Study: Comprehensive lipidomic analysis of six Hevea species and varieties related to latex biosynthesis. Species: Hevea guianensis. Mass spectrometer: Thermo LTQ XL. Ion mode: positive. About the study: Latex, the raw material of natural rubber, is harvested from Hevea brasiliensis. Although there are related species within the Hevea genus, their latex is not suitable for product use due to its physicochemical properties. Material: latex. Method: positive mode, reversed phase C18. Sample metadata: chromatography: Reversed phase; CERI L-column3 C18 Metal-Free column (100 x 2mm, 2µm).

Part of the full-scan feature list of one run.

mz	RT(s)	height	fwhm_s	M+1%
503.3	90	4.4e3	5	-
223.1	93	2.9e3	10	-
341.1	95	3.1e3	19	-
356.1	97	2.2e3	6	-
221.1	99	3.8e3	7	-
1146.6	100	2.8e3	55	-
517.3	103	2.6e3	4	-
299.0	104	3.1e3	4	-
1129.9	111	5.3e3	24	-
341.1	111	2.9e3	8	-
415.0	116	5.1e3	62	-
281.1	116	3.5e3	19	-
850.5	128	7.8e3	31	47
341.1	129	2.8e3	13	-
219.2	134	2.0e3	5	-
341.1	139	4.6e3	11	-
503.1	141	5.0e3	6	-
503.1	144	7.1e3	10	-
221.1	148	4.1e3	71	-
504.2	148	2.9e3	7	-
299.1	148	5.2e3	45	-
567.4	152	7.8e3	8	34
617.4	153	5.2e3	11	-
503.1	154	4.8e3	18	-
281.1	155	3.4e3	16	-
1146.6	156	2.6e3	54	-
1129.9	157	5.8e3	244	-
299.1	157	5.1e3	31	-
415.2	161	4.8e3	3	-
1106.7	162	3.8e3	34	-
263.1	171	5.7e3	12	-
432.2	171	3.6e3	7	-
359.0	171	3.6e3	97	-
460.3	173	6.6e3	10	-
207.1	173	4.1e3	11	-
341.1	174	3.8e3	13	-
438.2	175	3.0e3	10	-
429.1	176	3.9e3	37	-
221.1	176	3.8e3	15	-
341.1	184	3.2e3	19	-
281.1	185	4.0e3	32	-
416.2	191	5.6e3	6	-
438.2	195	5.2e3	12	-
221.1	195	4.1e3	36	-
355.1	200	8.3e3	72	-
341.1	204	3.2e3	7	-
438.2	208	6.8e3	26	-
453.2	208	2.7e3	31	-
429.1	210	3.1e3	28	-
341.1	212	3.7e3	16	-
1146.6	212	3.0e3	85	-
282.2	212	2.1e3	19	-
416.2	216	3.8e3	16	-
503.1	219	1.8e3	6	-
341.1	223	3.6e3	4	-
416.2	225	2.9e3	19	-
503.1	225	2.9e3	66	-
415.0	233	6.8e3	25	-
341.1	234	3.0e3	9	-
299.1	235	5.7e3	49	-
429.1	235	5.2e3	9	-
355.1	239	7.5e3	36	-
341.1	239	3.1e3	5	-
221.1	241	4.2e3	43	-
429.1	246	4.5e3	36	-
341.1	246	3.8e3	8	-
503.1	248	2.9e3	4	-
503.1	249	3.4e3	52	-
1106.6	250	3.6e3	90	-
219.1	250	2.3e3	6	-
341.1	253	3.3e3	6	-
341.1	265	3.5e3	8	-
221.1	266	4.5e3	10	-
355.1	269	7.9e3	27	-
359.0	269	3.3e3	7	-
355.1	276	7.3e3	9	-
341.1	282	3.9e3	20	-
416.0	284	2.2e3	12	-
355.1	285	7.0e3	13	-
281.1	286	5.0e3	29	-
1306.4	286	2.0e3	6	-
1106.7	287	3.4e3	43	-
341.1	293	3.6e3	15	-
355.1	295	6.9e3	6	-
221.1	298	4.0e3	44	-
429.1	300	3.4e3	15	-
341.1	303	2.8e3	9	-
341.1	309	3.2e3	9	-
1146.6	309	2.8e3	44	-
503.1	310	3.6e3	27	-
223.1	318	2.0e3	8	-
359.0	319	4.3e3	19	-
503.1	323	3.2e3	17	-
281.1	327	3.6e3	17	-
341.1	330	4.5e3	20	-
209.1	330	1.7e3	4	-
299.1	337	5.1e3	22	-
429.1	337	4.6e3	7	-
503.1	338	3.0e3	10	-
341.1	338	3.0e3	9	-
